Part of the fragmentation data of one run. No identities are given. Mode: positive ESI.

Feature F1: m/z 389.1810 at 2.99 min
113.0932; 42
131.0856; 33
149.0215; 39
151.1496; 31
207.0960; 33
224.0890; 40
283.1552; 100
289.1150; 30
331.1923; 34
349.1747; 30
362.0410; 30
373.2348; 39
387.1717; 66
387.2182; 31

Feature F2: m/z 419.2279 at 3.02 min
145.0986; 15
177.0916; 22
191.1170; 14
195.1461; 15
222.0712; 14
251.1309; 19
267.1090; 14
267.1643; 15
333.2079; 26
340.6877; 14
352.2088; 15
369.1955; 18
416.2105; 20
417.2252; 100

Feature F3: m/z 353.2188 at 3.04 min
81.0561; 21
151.1127; 25
159.1201; 28
161.0959; 21
165.1249; 22
167.0770; 36
278.0710; 23
281.1095; 21
301.2226; 25
303.1393; 26
304.1313; 29
337.1553; 21
337.2373; 26
351.2117; 100

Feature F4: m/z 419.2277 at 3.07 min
99.0448; 18
124.0415; 20
159.1140; 21
164.0602; 18
237.1491; 32
252.1265; 25
275.1614; 26
279.1209; 18
299.1674; 26
331.1849; 23
332.9549; 20
335.1865; 24
416.2217; 21
417.2232; 100

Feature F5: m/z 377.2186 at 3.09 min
153.0903; 20
195.1185; 18
219.0888; 13
219.1624; 16
233.1145; 19
273.1217; 13
299.2158; 13
332.1909; 15
336.1989; 13
357.2119; 16
359.3308; 13
363.1769; 13
370.1832; 13
375.2151; 100

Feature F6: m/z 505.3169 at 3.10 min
111.0389; 30
135.1113; 29
209.1205; 40
240.1009; 35
244.1238; 32
335.1815; 43
346.1987; 30
358.1546; 34
403.2334; 31
445.2241; 31
462.2285; 30
502.2556; 29
502.2850; 38
503.3014; 100

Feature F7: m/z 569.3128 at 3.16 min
167.1002; 20
203.0885; 22
254.1035; 23
296.2141; 20
356.1833; 19
388.7023; 20
421.7339; 22
452.1887; 19
471.2494; 30
499.2434; 28
537.3654; 23
555.2943; 21
566.2955; 48
567.3156; 100

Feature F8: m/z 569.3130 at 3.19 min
151.0636; 68
155.0530; 63
182.0204; 62
237.0819; 57
301.2195; 60
354.2442; 67
470.2480; 61
484.2705; 63
499.2531; 64
545.4798; 91
562.3053; 68
566.2583; 60
567.2709; 68
567.3217; 100

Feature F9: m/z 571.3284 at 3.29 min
149.0960; 15
229.0718; 15
233.1080; 15
241.1749; 18
295.1357; 15
329.1494; 15
335.1845; 16
368.6523; 15
429.1599; 20
471.3699; 17
481.2608; 24
554.8671; 15
569.2629; 19
569.3262; 100

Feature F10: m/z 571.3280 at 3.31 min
147.1149; 39
153.0914; 32
213.0387; 23
217.0256; 22
230.1158; 28
299.2124; 24
400.9028; 22
489.2325; 21
546.9963; 22
568.2739; 25
568.8326; 21
569.2710; 54
569.3302; 100
569.5212; 22

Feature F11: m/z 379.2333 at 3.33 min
137.1105; 19
147.1180; 23
162.0498; 20
191.1767; 21
222.9025; 23
259.1155; 20
269.0677; 19
301.2210; 21
340.1626; 20
350.1947; 21
352.6872; 21
359.6550; 26
363.1870; 20
377.2316; 100

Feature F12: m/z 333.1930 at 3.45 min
155.1349; 9
177.1369; 8
183.1177; 8
189.1376; 8
211.1517; 8
225.1131; 9
235.1246; 9
255.1900; 8
283.0890; 9
287.1353; 10
290.1584; 9
315.2017; 16
331.1496; 10
331.1888; 100

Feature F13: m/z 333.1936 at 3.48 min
125.0543; 8
149.1009; 13
177.0068; 9
205.0987; 8
225.1128; 10
247.0555; 9
253.0764; 10
275.9509; 10
285.1484; 10
293.1884; 9
302.1660; 9
308.9646; 10
315.1902; 11
331.1884; 100

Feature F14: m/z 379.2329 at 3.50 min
123.0987; 29
193.9161; 30
220.0350; 27
301.1773; 30
317.2299; 31
317.7725; 34
321.1664; 29
327.1040; 34
327.1493; 29
335.2025; 32
343.0941; 30
357.2202; 31
370.6727; 30
377.2310; 100

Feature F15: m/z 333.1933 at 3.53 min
124.0857; 17
133.0347; 16
162.9759; 15
196.8570; 14
207.1046; 14
214.9164; 16
251.1298; 19
262.7485; 15
269.2570; 15
274.0728; 14
289.1824; 15
315.1974; 24
331.0969; 15
331.1866; 100

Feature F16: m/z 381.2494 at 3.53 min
153.0518; 22
162.1384; 19
212.0722; 24
230.0309; 20
240.9866; 20
253.1430; 21
278.8947; 20
295.1803; 19
296.9063; 21
309.1501; 25
334.8641; 20
339.6891; 19
349.1376; 20
379.2436; 100

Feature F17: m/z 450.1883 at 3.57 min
109.0635; 44
134.0283; 43
149.0111; 53
212.1128; 50
223.1730; 44
269.1819; 49
313.2160; 50
314.2066; 45
337.6746; 56
381.2646; 100
386.1558; 47
390.1555; 47
421.0882; 50
448.2288; 49

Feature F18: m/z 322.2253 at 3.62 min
109.0676; 73
152.0610; 100
160.1272; 73
179.0330; 88
185.0481; 88
250.0898; 77
258.0239; 73
263.1291; 95
263.1646; 82
274.1747; 87
275.2304; 73
281.1627; 73
282.1147; 85
296.1726; 72

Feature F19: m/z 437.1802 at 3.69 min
161.0932; 70
189.1261; 69
234.1422; 65
249.0771; 70
272.9006; 62
298.1899; 68
342.9134; 74
347.2207; 62
349.1631; 100
356.2314; 66
377.2233; 61
390.2177; 68
434.2810; 97
435.2113; 90

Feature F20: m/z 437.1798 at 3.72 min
136.0821; 32
197.1166; 34
251.0998; 41
269.1114; 38
272.1318; 31
298.1900; 37
305.1487; 35
330.1766; 37
349.1820; 77
351.1931; 38
367.1816; 55
374.1669; 31
434.2011; 100
435.1717; 31

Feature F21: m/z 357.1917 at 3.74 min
125.0989; 21
181.1245; 21
227.0732; 21
236.2104; 21
251.1015; 21
257.0404; 25
259.0899; 27
259.1267; 27
270.0775; 23
275.2043; 27
294.9309; 27
324.1665; 22
355.1873; 100
355.2872; 81

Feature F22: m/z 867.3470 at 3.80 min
233.1472; 6
349.1257; 6
389.2156; 11
437.1924; 7
438.2001; 12
453.1675; 100
454.1650; 26
455.1662; 15
456.2104; 6
559.2963; 7
583.3773; 6
594.7777; 6
602.4035; 6
662.5227; 6

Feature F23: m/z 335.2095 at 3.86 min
149.0717; 71
151.1175; 60
193.0828; 60
199.1310; 60
209.1575; 77
214.9278; 73
237.1335; 60
256.8231; 84
289.1313; 77
293.2273; 84
294.1619; 70
295.1950; 100
302.2076; 66
317.2052; 68

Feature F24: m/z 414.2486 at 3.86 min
95.0470; 41
109.8735; 44
156.0904; 36
206.1660; 34
274.2156; 100
290.2174; 53
333.2014; 38
335.3010; 35
336.2128; 38
345.8018; 34
357.1639; 35
357.3106; 36
367.6707; 46
381.1691; 35

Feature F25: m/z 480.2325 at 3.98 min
137.1313; 56
153.0074; 63
177.1153; 61
195.0931; 63
211.1541; 68
249.1464; 59
289.1889; 65
305.1697; 62
320.6708; 63
378.0353; 61
462.3987; 68
469.2289; 65
470.2426; 62
478.2292; 100

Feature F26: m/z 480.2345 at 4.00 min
240.1461; 52
259.7407; 51
266.0204; 66
293.1833; 49
342.8749; 51
365.2061; 59
370.8993; 51
410.2297; 66
437.2549; 54
452.2521; 52
453.2134; 51
461.0135; 52
474.2310; 51
478.2351; 100

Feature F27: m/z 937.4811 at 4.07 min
384.1516; 6
429.1888; 8
443.2306; 7
480.2485; 100
481.2519; 32
482.2471; 30
483.2447; 13
513.2842; 6
553.8782; 6
747.2732; 6
764.7800; 6
841.1003; 6
849.8624; 6
935.5006; 6

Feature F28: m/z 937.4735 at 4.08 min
476.2002; 4
480.2486; 100
481.2502; 29
481.3276; 5
482.2485; 41
483.2528; 21

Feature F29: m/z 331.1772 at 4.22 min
115.0529; 89
170.1004; 79
198.1070; 79
201.0849; 91
210.1026; 100
229.1229; 79
243.1570; 86
248.0761; 79
268.8714; 88
290.1474; 79
294.0320; 91
297.0431; 84
329.0904; 75
329.2818; 88

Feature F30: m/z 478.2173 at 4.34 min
95.0857; 32
120.0439; 30
133.0851; 35
175.1473; 27
229.1199; 28
281.2393; 28
294.0970; 28
299.9730; 28
340.6725; 35
379.2130; 28
426.2249; 28
459.2965; 35
459.7018; 36
476.2147; 100

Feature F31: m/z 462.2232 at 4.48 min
156.0807; 71
167.0230; 83
169.0122; 71
203.1452; 73
330.8047; 100
336.1841; 71
337.1278; 83
339.1905; 74
353.9517; 85
382.8190; 73
393.9468; 74
443.3191; 88
459.3015; 85
460.2084; 70

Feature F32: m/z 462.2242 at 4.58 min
107.0485; 83
133.0900; 78
191.1108; 70
213.1520; 68
217.1780; 65
267.0703; 81
275.1748; 67
277.1527; 73
314.1857; 97
351.3655; 77
359.2252; 75
370.4551; 75
371.2409; 67
426.2719; 100

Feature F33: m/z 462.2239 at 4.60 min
105.0664; 67
159.0188; 67
267.2623; 67
297.3322; 69
322.0096; 72
350.7988; 70
387.0642; 69
388.6753; 73
393.2128; 88
405.3266; 100
412.9193; 78
417.0793; 69
457.7294; 75
460.0728; 72

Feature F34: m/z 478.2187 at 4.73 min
313.0256; 59
349.1272; 58
389.1769; 59
475.2324; 100

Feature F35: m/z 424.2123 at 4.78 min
107.0522; 73
123.1141; 69
134.0741; 69
143.0390; 76
151.0880; 70
198.1097; 69
218.0557; 100
220.0506; 68
309.1634; 74
398.7165; 66
402.2335; 70
403.1921; 78
403.6598; 86
409.2455; 80

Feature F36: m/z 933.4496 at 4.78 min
478.2331; 100
479.2366; 21
480.2303; 37
481.2323; 6

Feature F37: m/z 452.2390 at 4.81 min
164.0711; 6
183.0197; 9
200.0460; 6
201.0312; 6
218.0587; 17
314.1174; 5
424.2244; 100

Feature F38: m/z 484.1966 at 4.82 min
164.0702; 10
214.9221; 7
261.2117; 6
274.0990; 7
276.0698; 7
280.8891; 6
339.2085; 6
343.2860; 8
400.9977; 7
442.1753; 8
480.9814; 9
481.2349; 100
482.1607; 7
482.2417; 44

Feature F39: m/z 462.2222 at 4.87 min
130.0103; 8
186.0187; 10
202.0466; 10
220.0527; 12
221.0623; 10
222.0652; 11
371.2542; 8
393.0622; 9
409.2061; 12
426.2252; 24
427.2234; 100
428.2254; 40
459.2509; 17
460.2598; 11

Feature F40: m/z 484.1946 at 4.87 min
161.0656; 8
193.0802; 8
199.0778; 10
347.2323; 8
384.7021; 8
388.2368; 11
410.1770; 8
420.2757; 10
424.2252; 15
426.2305; 12
434.1638; 8
467.1878; 8
481.2323; 100
482.2315; 67

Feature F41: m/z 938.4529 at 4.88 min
478.2349; 100
479.2372; 49
480.2316; 93
481.2343; 19
482.2351; 6

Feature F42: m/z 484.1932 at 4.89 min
133.0991; 10
166.9973; 8
209.1376; 10
229.9948; 9
279.1210; 10
294.1896; 10
340.2251; 9
360.1611; 10
436.2236; 10
442.2051; 9
456.3290; 9
481.2351; 100
482.2363; 47
482.5197; 9

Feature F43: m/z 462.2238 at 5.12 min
213.1225; 47
237.1855; 45
280.9224; 58
289.0264; 45
289.1482; 45
298.9329; 46
299.8834; 47
358.2743; 91
365.1485; 48
393.8909; 47
399.2139; 54
421.1775; 45
430.2366; 45
460.2225; 100

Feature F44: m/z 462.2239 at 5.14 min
139.0704; 44
158.9682; 100
220.0558; 53
244.2136; 52
249.0679; 45
249.1684; 49
292.0731; 52
328.2462; 53
387.2709; 46
424.1852; 45
427.2077; 45
442.7279; 56
459.2797; 53
460.2131; 45

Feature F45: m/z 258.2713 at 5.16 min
101.9484; 58
133.0922; 52
163.1539; 43
165.1719; 57
181.0924; 49
189.1630; 77
193.0029; 46
208.1802; 43
233.0506; 53
235.8758; 44
237.0664; 45
237.9007; 45
256.2651; 60
256.3014; 100

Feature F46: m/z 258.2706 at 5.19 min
98.1003; 37
123.1167; 46
161.1315; 40
181.2291; 46
187.0738; 43
187.1691; 39
212.9777; 40
219.1035; 45
223.9559; 38
239.1273; 41
239.2042; 38
240.2643; 43
256.2562; 100
256.3014; 43

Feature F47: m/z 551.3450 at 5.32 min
251.1329; 20
263.1307; 92
264.1338; 38
265.1411; 14
269.1392; 10
279.1844; 17
281.1434; 47
282.1474; 10
295.1587; 100
296.1606; 32
313.1702; 66
314.1689; 21
331.1770; 17
336.1824; 9

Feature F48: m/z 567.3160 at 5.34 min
128.9681; 36
181.0329; 32
195.0066; 29
278.0986; 34
279.1023; 100
280.1099; 67
311.1315; 91
313.1356; 30
329.1389; 41
342.1555; 30
534.3078; 50
535.3063; 94
536.3115; 30
565.3372; 61

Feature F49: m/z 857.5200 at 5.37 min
162.0494; 6
236.0648; 5
245.0694; 5
270.1783; 6
279.2063; 7
295.1764; 6
301.1736; 100
302.1782; 18
303.1817; 5
574.3442; 9
579.3627; 9
613.2925; 5
639.5034; 8
854.5026; 5

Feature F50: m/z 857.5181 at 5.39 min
202.7821; 4
209.9240; 5
292.2468; 6
297.1190; 4
301.1757; 100
302.1779; 18
303.0804; 5
391.2019; 4
575.3634; 6
579.3560; 16
580.3513; 5
600.3157; 4
601.3207; 7
855.5177; 5

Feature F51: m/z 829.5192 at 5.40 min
137.0569; 5
197.0470; 5
247.1713; 4
301.1746; 37
302.1791; 12
344.1940; 6
573.3461; 100
574.3480; 30
575.3488; 21
577.3367; 7
579.3105; 7
579.3589; 22
699.7973; 5
827.9340; 7

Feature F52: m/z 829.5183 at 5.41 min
301.1761; 35
392.1584; 6
511.2881; 6
511.4501; 5
573.3414; 100
573.4962; 6
574.3433; 25
575.3393; 17
579.3542; 10
616.8318; 6
619.3704; 6
825.9866; 7
826.4313; 5
829.5242; 8

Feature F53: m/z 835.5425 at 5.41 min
182.0871; 10
204.2413; 11
248.0698; 9
295.1628; 14
301.1749; 100
302.1785; 32
468.1986; 9
528.3409; 10
573.3639; 10
579.3590; 87
580.3677; 63
582.3636; 16
656.0786; 9
750.3279; 10

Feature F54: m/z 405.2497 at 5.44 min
135.0463; 58
164.1186; 63
187.0735; 54
257.1103; 54
293.1353; 92
301.1730; 100
323.1886; 49
326.8882; 48
328.9534; 49
339.1865; 69
356.1490; 66
395.2075; 51
403.2007; 54
403.2394; 75

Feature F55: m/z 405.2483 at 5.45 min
140.9877; 86
174.0325; 93
215.0857; 69
220.9456; 72
271.0826; 84
281.0996; 78
281.1497; 100
293.1392; 78
309.2097; 74
322.1807; 83
325.2137; 81
331.1819; 78
341.8570; 97
382.3051; 71

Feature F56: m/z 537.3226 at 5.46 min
120.0071; 45
179.0838; 47
179.1424; 59
212.9659; 51
226.9592; 42
273.1609; 50
291.0844; 44
312.1566; 48
359.1720; 41
366.0967; 50
383.1578; 51
409.1298; 42
493.0608; 44
534.2632; 100

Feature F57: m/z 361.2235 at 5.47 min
95.0859; 67
128.0479; 77
133.0646; 72
149.0184; 78
166.0957; 100
226.9502; 68
232.0853; 77
250.1184; 92
255.8674; 85
261.0543; 67
295.1941; 73
321.1882; 68
359.1936; 98
359.2030; 70

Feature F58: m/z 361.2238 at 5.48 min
154.0877; 75
159.0762; 75
172.0896; 81
207.1360; 83
217.2071; 87
233.1233; 85
243.0673; 93
251.0982; 73
279.1839; 73
280.7025; 76
317.8864; 88
318.9981; 100
337.7330; 81
359.2173; 80

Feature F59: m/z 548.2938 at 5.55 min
151.9702; 74
175.0421; 85
175.0658; 79
226.9560; 84
242.1744; 75
276.1624; 80
277.1092; 87
377.1193; 70
392.1432; 72
424.2592; 74
436.1317; 74
441.6524; 79
512.3320; 100
545.3311; 79

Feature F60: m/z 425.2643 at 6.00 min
135.1177; 81
245.2281; 81
275.1539; 70
308.8799; 68
316.1243; 59
329.1658; 61
340.9586; 59
352.1368; 65
381.3083; 61
395.1553; 65
405.1646; 59
422.2190; 77
422.9310; 100
423.1766; 70

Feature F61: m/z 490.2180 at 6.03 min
155.1219; 58
171.0647; 54
177.0498; 61
217.0512; 60
220.9953; 57
288.9265; 100
293.2065; 55
295.3130; 67
354.0594; 58
393.7088; 57
433.2063; 65
438.4992; 61
458.1792; 55
483.1569; 75

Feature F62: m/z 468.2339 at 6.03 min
109.0986; 12
121.0644; 16
135.0438; 11
177.0527; 21
213.0314; 36
215.0284; 12
230.0598; 34
231.0633; 13
232.0556; 21
436.2239; 100
437.2255; 12
438.2198; 27
466.2291; 29
468.2299; 13

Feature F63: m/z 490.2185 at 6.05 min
162.0285; 100

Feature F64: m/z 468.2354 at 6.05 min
121.0622; 12
177.0545; 29
178.0565; 9
185.0363; 15
189.1622; 9
194.0794; 10
213.0311; 32
215.0287; 14
230.0559; 37
232.0542; 10
436.2247; 100
437.2303; 46
438.2196; 39
466.2359; 11

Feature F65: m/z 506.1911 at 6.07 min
139.0771; 70
142.0931; 73
175.1629; 71
183.1466; 77
190.0851; 84
271.1342; 77
276.1254; 70
300.9904; 77
363.2108; 74
400.0249; 74
439.1624; 73
466.2320; 96
486.2942; 100
503.2766; 79

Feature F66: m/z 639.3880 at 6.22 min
89.1003; 100
133.1056; 80
169.0324; 77
177.1151; 74
261.1115; 83
274.2271; 77
323.1917; 78
342.2132; 78
343.0532; 80
344.0972; 78
391.2110; 77
440.0427; 75
511.2247; 77
637.3553; 94

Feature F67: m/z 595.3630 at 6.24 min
127.1079; 60
171.0647; 74
199.0921; 64
217.0688; 63
267.1280; 65
290.1506; 65
316.0963; 70
337.1108; 100
338.1129; 64
345.1652; 62
488.4212; 65
509.2552; 88
577.8237; 72
593.3074; 68

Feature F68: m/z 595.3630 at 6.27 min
128.8913; 79
129.0970; 90
142.0552; 81
186.0945; 92
223.0149; 89
237.0841; 82
298.1553; 85
458.0854; 84
509.2800; 100
517.8207; 74
558.3458; 77
563.3232; 92
592.4138; 77
593.3261; 84

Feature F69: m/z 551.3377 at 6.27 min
155.0632; 46
170.0950; 49
201.1383; 55
210.1197; 50
211.0613; 45
267.1377; 45
271.1474; 100
274.1513; 50
291.1244; 55
371.9187; 51
398.8993; 49
465.2473; 68
507.3305; 57
548.2613; 62

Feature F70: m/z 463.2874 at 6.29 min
127.0496; 55
156.0778; 57
199.0943; 51
209.0561; 54
210.1198; 64
228.9361; 66
337.1657; 69
362.8964; 55
377.2227; 62
379.1586; 54
392.8879; 54
416.7651; 55
420.2015; 54
461.2473; 100

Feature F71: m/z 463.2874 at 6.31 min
147.9995; 64
156.0761; 97
158.9657; 65
164.9202; 63
171.0661; 63
249.1055; 75
337.1608; 81
377.1907; 100
378.1983; 78
387.2356; 83
389.0197; 83
420.5120; 78
458.2011; 63
461.2838; 69

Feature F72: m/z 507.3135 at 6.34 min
127.0787; 63
171.0621; 100
200.9662; 56
288.9280; 56
297.6950; 58
360.2093; 54
363.1390; 59
369.0723; 59
421.2298; 59
430.2775; 57
447.4302; 56
476.9906; 57
505.2972; 82
505.3098; 59

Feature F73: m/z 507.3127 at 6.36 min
100.9654; 61
171.0622; 64
188.1038; 70
299.1978; 66
324.8436; 62
339.7070; 69
380.7455; 67
422.2278; 64
450.8007; 64
451.4983; 80
504.2490; 91
505.2037; 66
505.3052; 100
505.3395; 74

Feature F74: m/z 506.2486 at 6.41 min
149.0935; 80
152.0634; 86
166.0017; 73
256.3066; 79
287.1582; 74
288.2250; 95
327.1904; 73
333.9939; 85
341.9375; 89
398.7289; 73
401.2367; 82
462.7197; 73
487.3315; 85
504.3051; 100

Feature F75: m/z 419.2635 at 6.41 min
107.0853; 61
129.0723; 54
171.0597; 53
201.0398; 53
263.1291; 59
277.9015; 52
286.9357; 56
293.1347; 100
293.1625; 63
299.2014; 51
334.2621; 49
339.1937; 58
380.1323; 57
417.7452; 74

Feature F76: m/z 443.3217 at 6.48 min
112.0770; 26
134.0879; 31
192.1323; 36
220.9332; 26
354.8388; 25
360.2130; 26
375.9214; 25
400.0012; 23
414.2575; 27
441.1916; 28
441.2665; 100
441.3001; 37
441.3262; 37
441.7686; 57

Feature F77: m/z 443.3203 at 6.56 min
133.0849; 48
223.0267; 51
228.1235; 50
229.1076; 46
262.1546; 43
271.1605; 49
312.8842; 44
363.1389; 44
375.1422; 43
385.1748; 41
409.2253; 47
423.3897; 48
441.2745; 100
441.7683; 48

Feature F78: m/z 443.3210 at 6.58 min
133.0874; 29
149.0984; 24
174.1032; 27
241.1562; 30
241.9327; 29
291.2259; 28
311.1407; 27
327.9325; 31
332.9108; 25
391.7488; 26
420.8263; 29
434.7898; 31
441.2662; 95
441.7697; 100

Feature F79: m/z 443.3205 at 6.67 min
67.8927; 34
137.0916; 29
158.0610; 32
233.1170; 35
233.1990; 38
268.1049; 30
287.2458; 32
402.1540; 34
403.2044; 33
410.7167; 33
421.2386; 32
440.2718; 30
440.4314; 35
441.2609; 100

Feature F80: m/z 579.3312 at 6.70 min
184.1504; 77
197.1586; 73
203.1365; 74
228.0969; 79
229.1653; 81
274.1023; 85
288.9250; 100
308.1464; 84
466.0783; 73
497.3167; 69
521.1559; 92
529.2980; 73
534.2320; 76
540.1414; 71

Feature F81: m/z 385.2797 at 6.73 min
185.1456; 57
189.0852; 60
204.9333; 58
265.1477; 54
271.0303; 60
274.9300; 69
279.2669; 52
280.1657; 58
280.9091; 55
303.1080; 64
317.2053; 100
331.2570; 60
383.2977; 55
383.3328; 69

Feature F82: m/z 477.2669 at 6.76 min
131.0835; 91
140.0484; 84
162.1379; 96
170.0588; 82
184.0719; 84
221.1316; 82
242.0533; 89
360.1830; 100
375.1656; 84
375.6516; 93
404.7165; 91
420.1852; 87
432.1706; 82
436.0397; 89

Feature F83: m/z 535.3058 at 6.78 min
140.0412; 66
168.0711; 65
170.0457; 71
257.0940; 64
265.0695; 64
265.9646; 70
274.0952; 69
285.1353; 71
418.2289; 68
423.2110; 94
472.2683; 65
475.2891; 100
494.9263; 64
533.2944; 62

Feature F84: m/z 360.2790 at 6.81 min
103.0547; 6
105.0696; 13
122.0958; 8
148.0775; 9
189.1632; 5
218.1520; 8
328.2625; 100
329.2653; 26
330.2684; 5
331.2670; 5
358.3640; 5

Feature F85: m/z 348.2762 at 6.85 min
153.9466; 67
160.1370; 68
184.1041; 65
237.2220; 72
270.3264; 67
271.3117; 67
272.1840; 65
275.1738; 83
286.3119; 100
309.1932; 82
332.2896; 73
333.3146; 87
338.7059; 88
346.1234; 67

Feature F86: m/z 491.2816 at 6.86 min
153.0539; 73
157.0390; 82
172.0422; 93
199.0970; 70
226.9496; 82
240.1000; 79
265.0953; 87
285.0906; 100
377.1611; 77
379.1970; 87
401.1563; 82
415.2587; 71
421.2259; 86
429.0726; 84

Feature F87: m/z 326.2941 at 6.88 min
135.1156; 4
184.1676; 6
294.2790; 100
295.2814; 18
296.2902; 8

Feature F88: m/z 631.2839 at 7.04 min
105.0700; 78
149.9500; 71
165.0963; 85
204.0733; 68
373.2902; 65
430.9210; 67
492.8859; 78
563.8806; 83
583.6461; 67
587.4413; 71
616.2827; 64
628.4002; 72
628.4350; 100
629.4437; 97

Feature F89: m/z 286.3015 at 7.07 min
117.0661; 23
163.1456; 22
183.0657; 23
188.0925; 29
205.9026; 20
219.0583; 25
220.9330; 22
245.9610; 19
253.1960; 22
266.0292; 31
267.9774; 21
283.9791; 23
284.1670; 22
284.3326; 100

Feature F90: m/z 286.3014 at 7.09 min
106.0885; 28
160.0160; 32
166.1619; 27
181.1534; 25
219.9136; 27
220.9335; 30
251.1890; 25
268.3069; 27
279.2164; 23
284.2845; 26
284.3299; 100

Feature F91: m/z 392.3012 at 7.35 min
150.0892; 26
178.1156; 20
220.1693; 42
221.1743; 100
222.1800; 44
236.1670; 37
250.1779; 47
251.1915; 24
264.1938; 21
276.1911; 22
290.1998; 18
374.3006; 71
375.3032; 27
381.9922; 19

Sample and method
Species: Cyanobacteria
MS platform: maXis
Preparation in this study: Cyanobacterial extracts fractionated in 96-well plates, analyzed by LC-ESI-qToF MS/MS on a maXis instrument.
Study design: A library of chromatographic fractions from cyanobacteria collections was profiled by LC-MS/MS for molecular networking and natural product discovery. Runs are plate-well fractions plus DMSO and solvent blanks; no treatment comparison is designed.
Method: LC-ESI-qToF MS/MS, maXis
Title: Cyanobacteria
Repository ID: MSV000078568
